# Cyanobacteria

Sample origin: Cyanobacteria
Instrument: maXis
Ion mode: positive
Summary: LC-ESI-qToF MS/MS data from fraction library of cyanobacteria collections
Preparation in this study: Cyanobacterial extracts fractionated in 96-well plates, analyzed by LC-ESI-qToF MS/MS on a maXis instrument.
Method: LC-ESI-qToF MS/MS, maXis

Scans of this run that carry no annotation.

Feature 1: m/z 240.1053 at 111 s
above 25% of base peak | 162.9730
5-25% | 118.9273	133.9070	134.9500	141.0354	141.0590	163.9783	164.9726	168.0139	178.9428	179.9679	191.0561	205.1584	211.1771	224.1121	227.2099	238.0983	240.1049

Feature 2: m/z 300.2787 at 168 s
above 25% of base peak | 300.2764
5-25% | 105.0684	140.1430	171.1239	188.0803	203.9829	214.1638	220.1083	222.1136	237.1504	255.1617	263.7321	264.0745	275.0453	280.0979	289.1136	298.1148	298.1459

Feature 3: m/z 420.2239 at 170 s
above 25% of base peak | 388.2282	402.2107	404.2223	406.2400	420.2186
5-25% | 97.0177	141.0345	175.0017	178.0725	199.1092	222.0926	224.1099	236.0902	325.1763	354.1873	356.2034	370.1809	403.2104

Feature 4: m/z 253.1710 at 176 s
above 25% of base peak | 140.0534	208.0783	236.0729	253.1696
5-25% | 105.0689	123.0805	137.0973	141.0710	153.0627	154.0664	161.0956	164.0494	183.0701	187.1139	205.0845	218.0612	251.0797	251.1253

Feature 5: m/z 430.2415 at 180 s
above 25% of base peak | 428.2216	430.2383
5-25% | 143.0728	145.1015	148.0750	168.0915	205.0789	223.1009	231.1662	255.1237	267.1515	301.1417	306.1148	343.1978	344.1350	405.2429	412.2833	427.2457

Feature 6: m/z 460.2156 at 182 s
above 25% of base peak | 460.2114
5-25% | 112.0214	118.0780	129.0471	135.1188	140.0521	141.0495	153.0245	223.0839	242.1104	276.0988	342.1987	348.1259	374.2179	413.3110	441.0532	443.3622	457.2421

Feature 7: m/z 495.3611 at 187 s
above 25% of base peak | 477.3443	493.3388	495.3560
5-25% | 183.0808	186.1278	227.1546	267.1874	294.1568	355.2825	360.1615	372.2309	392.2234	459.3359	460.3388	478.3515	492.2454	493.2405	493.2716

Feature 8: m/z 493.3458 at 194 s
above 25% of base peak | 493.3394
5-25% | 169.0785	219.1056	253.1668	267.1807	268.1929	281.2038	370.1699	371.1930	412.2866	437.2775	461.3111	475.3343	476.2807	476.3357	490.2601	491.2386	491.2794

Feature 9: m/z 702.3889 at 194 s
above 25% of base peak | 702.3819
5-25% | 109.0531	213.1747	223.1305	239.0699	276.2614	301.1485	338.1723	342.0703	362.2328	381.2213	387.1960	417.2213	462.2389	526.6041	660.7964	696.8268	700.3453

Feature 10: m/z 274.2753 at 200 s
above 25% of base peak | 274.2729
5-25% | 146.9965	157.0115	162.9294	167.0760	171.0170	190.9872	192.0669	193.0640	203.0202	208.0878	215.0849	231.1325	235.0889	246.1217	249.1880	272.0889	272.2662

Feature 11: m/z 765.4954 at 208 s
above 25% of base peak | 765.4861
5-25% | 132.0593	161.0170	192.0945	206.1144	273.1109	285.1842	352.2189	359.2143	390.2428	429.0768	436.2095	443.2125	444.1851	444.2246	461.2075	500.2773	710.3350

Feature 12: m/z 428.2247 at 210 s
above 25% of base peak | 140.0491	372.2349	390.2443	391.2487	426.2183
5-25% | 117.0745	133.0975	134.0968	144.0961	152.0479	166.0658	223.1541	237.0982	238.0952	240.0814	374.2313	408.2181	408.2849

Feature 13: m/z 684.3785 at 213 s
above 25% of base peak | 684.3737
5-25% | 139.0738	178.0945	227.0546	316.1648	363.2059	387.2028	601.6790	670.2812	682.2444
below 5% | 115.0508	165.0632	247.1291	248.1219	310.8659	453.2044	500.4172	582.2472

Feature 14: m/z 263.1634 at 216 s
above 25% of base peak | 263.1609
5-25% | 79.0737	130.0659	131.0506	147.0065	149.0235	165.1320	175.1228	176.9898	178.0771	179.0745	179.1091	191.1042	207.0016	232.1478	236.0853	261.1304	261.1710

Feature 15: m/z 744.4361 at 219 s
above 25% of base peak | 744.4302
5-25% | 253.0898	268.1917	317.1687	334.2272	352.2205	380.2159	382.2699	387.1895	393.1147	684.3785	728.8668	742.4121
below 5% | 109.0260	196.0791	219.1285	346.2164	734.2554

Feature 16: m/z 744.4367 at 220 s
above 25% of base peak | 744.4299
5-25% | 380.2176	742.4117
below 5% | 233.0580	268.1909	316.1564	352.2214	381.2712	381.7114	387.2004	397.1841	400.2696	417.2169	423.2627	424.2696	451.2519	727.3951	731.6473

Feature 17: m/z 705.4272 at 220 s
above 25% of base peak | 134.0954	358.2365	705.4186
5-25% | 151.1489	169.1618	233.1321	330.2424	331.2409	357.4114	359.2400	376.2367	429.2617	500.3133	514.3277	515.3334	555.2635	691.4138	703.3683

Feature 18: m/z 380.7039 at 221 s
above 25% of base peak | 380.7008
5-25% | 121.0632	135.0818	173.0978	193.0834	204.0339	219.1407	263.1649	267.1089	284.1481	297.1585	301.1827	314.2710	331.1378	342.6814	350.6709	370.2058	373.7102

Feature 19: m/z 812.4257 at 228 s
above 25% of base peak | 437.1939	744.4360	745.4384
5-25% | 154.0628	158.1108	181.0910	315.1148	359.2386	389.2319	402.9537	417.2127	489.9856	494.2291	746.4211	759.3218	762.3877	768.4094	780.8057

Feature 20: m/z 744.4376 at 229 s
above 25% of base peak | 744.4324
below 5% | 268.1922	316.1622	380.2180	380.7020	381.2733	387.1989	397.1825	423.2626	424.2633	437.1906	451.2628	741.4159	741.9211	742.4089

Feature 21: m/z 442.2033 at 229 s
above 25% of base peak | 140.0510	157.0789	183.0580	425.0555	442.2032
5-25% | 112.0213	253.1533	296.1167	336.1696	366.0155	382.0333	387.0692	408.7560	411.9572	423.0458	424.0447	427.0578	439.1995

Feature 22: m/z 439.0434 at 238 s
above 25% of base peak | 140.0521	183.0579	418.1999	439.0427
5-25% | 152.0527	157.0793	178.0636	350.1592	368.1674	386.1757	387.1855	402.1933	405.0852	419.2098	421.0323	423.0327	437.1926	437.2431

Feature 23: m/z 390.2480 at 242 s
above 25% of base peak | 390.2441
5-25% | 138.9497	139.0320	139.0603	140.0519	141.0187	141.0538	149.0265	192.0780	204.9984	228.1057	230.9933	356.2080	371.2215	374.2105	388.0753	388.1736	388.2338

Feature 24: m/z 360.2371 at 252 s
above 25% of base peak | 360.2348
5-25% | 91.0602	97.0135	113.0566	149.1252	152.1173	152.9875	171.1208	179.1113	221.8832	243.1395	246.1497	280.9883	281.1859	312.9490	314.1720	334.1758	346.1789

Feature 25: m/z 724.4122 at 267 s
above 25% of base peak | 250.1799	264.1712	363.2626	547.3824	724.4015
5-25% | 105.9086	179.1223	222.1824	251.1810	364.2660	365.2657	382.2174	383.2881	548.3888	548.4379	634.7360	687.7935	708.4629

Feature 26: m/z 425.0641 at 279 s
above 25% of base peak | 140.0523	407.0483	408.0476	409.0490
5-25% | 98.0069	145.0150	152.0524	153.0517	160.9994	168.0474	268.0054	270.0007	274.1217	280.1218	344.1936	410.0524	411.0442	422.2408

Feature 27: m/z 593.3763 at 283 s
above 25% of base peak | 235.1291	307.1562	309.2026	323.1294	325.1686
5-25% | 257.1554	310.2055	310.2721	311.2158	326.1717	343.1760	343.2156	347.2353	507.2967	508.2988	523.3292	575.3616	591.3439

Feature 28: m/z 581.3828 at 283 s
above 25% of base peak | 291.1911	292.1946	313.1735
5-25% | 58.0470	166.0742	202.1505	203.1470	219.1377	230.0959	269.2142	293.2007	309.2003	314.1806	444.0971	473.1448	507.4836	543.3228	579.3622

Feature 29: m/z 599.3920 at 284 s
above 25% of base peak | 309.2016	310.2055	313.1751
5-25% | 121.0612	140.0729	195.1322	204.1196	235.1285	236.1350	311.1344	311.2071	314.1790	319.1062	329.1648	331.1824	332.1942	333.2024	335.2177

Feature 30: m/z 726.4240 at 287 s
above 25% of base peak | 726.4210
5-25% | 131.0894	183.9844	316.1580	387.1918	437.1908	438.1880
below 5% | 135.0983	204.1794	272.0569	299.2109	324.8704	371.2050	394.1539	427.2536	441.3094	442.2087	451.0415
